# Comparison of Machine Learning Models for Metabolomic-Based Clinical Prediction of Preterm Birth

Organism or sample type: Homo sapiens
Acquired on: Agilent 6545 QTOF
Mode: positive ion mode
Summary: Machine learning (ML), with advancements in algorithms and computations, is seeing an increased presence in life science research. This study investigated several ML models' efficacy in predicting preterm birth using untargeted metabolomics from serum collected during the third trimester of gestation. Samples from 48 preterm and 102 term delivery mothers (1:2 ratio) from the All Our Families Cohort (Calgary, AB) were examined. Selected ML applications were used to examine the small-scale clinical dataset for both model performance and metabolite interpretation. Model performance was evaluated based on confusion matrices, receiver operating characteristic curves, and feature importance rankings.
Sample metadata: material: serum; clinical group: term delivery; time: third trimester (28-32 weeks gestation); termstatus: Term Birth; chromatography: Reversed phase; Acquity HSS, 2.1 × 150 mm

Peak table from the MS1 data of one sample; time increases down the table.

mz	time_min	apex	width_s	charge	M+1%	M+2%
202.018	5.59	1.1e3	4	-	-	-
137.054	5.60	6.5e2	6	-	-	-
197.115	5.60	1.2e3	5	-	-	-
444.316	5.60	6.4e2	8	-	-	-
205.084	5.62	2.2e3	4	1	14	-
208.131	5.62	6.5e2	7	-	-	-
281.099	5.62	1.0e3	8	-	-	-
245.174	5.62	9.7e2	3	-	-	-
611.359	5.62	8.8e2	6	-	-	-
351.111	5.62	6.4e2	3	-	-	-
172.028	5.63	1.8e3	5	-	-	-
267.120	5.63	1.8e3	13	-	-	-
139.075	5.63	6.2e2	3	-	-	-
238.142	5.63	5.2e2	3	-	-	-
131.002	5.63	4.1e3	4	-	-	-
188.000	5.63	3.7e3	4	-	-	-
191.127	5.63	3.4e3	3	1	11	-
99.080	5.63	2.4e3	4	-	-	-
218.087	5.63	1.6e3	3	-	-	-
202.113	5.63	8.5e2	3	-	-	-
117.091	5.63	8.5e2	3	-	-	-
235.092	5.64	1.5e3	5	-	-	-
465.200	5.64	1.4e3	3	-	-	-
71.085	5.64	9.9e2	4	-	-	-
307.151	5.64	9.1e2	5	-	-	-
434.158	5.64	8.0e2	3	-	-	-
296.156	5.64	6.9e2	3	-	-	-
222.082	5.64	6.2e2	3	-	-	-
127.112	5.64	6.0e2	5	-	-	-
213.110	5.64	4.0e3	5	1	13	-
217.082	5.64	1.8e3	3	-	-	-
292.070	5.64	1.5e3	4	-	-	-
109.101	5.64	1.3e3	4	-	-	-
161.065	5.64	1.2e3	4	-	-	-
201.097	5.64	1.1e3	3	-	-	-
401.183	5.64	5.7e2	3	-	-	-
136.056	5.64	5.3e2	5	-	-	-
345.187	5.64	5.2e2	12	-	-	-
419.224	5.65	8.4e2	9	-	-	-
275.101	5.66	1.8e3	3	-	-	-
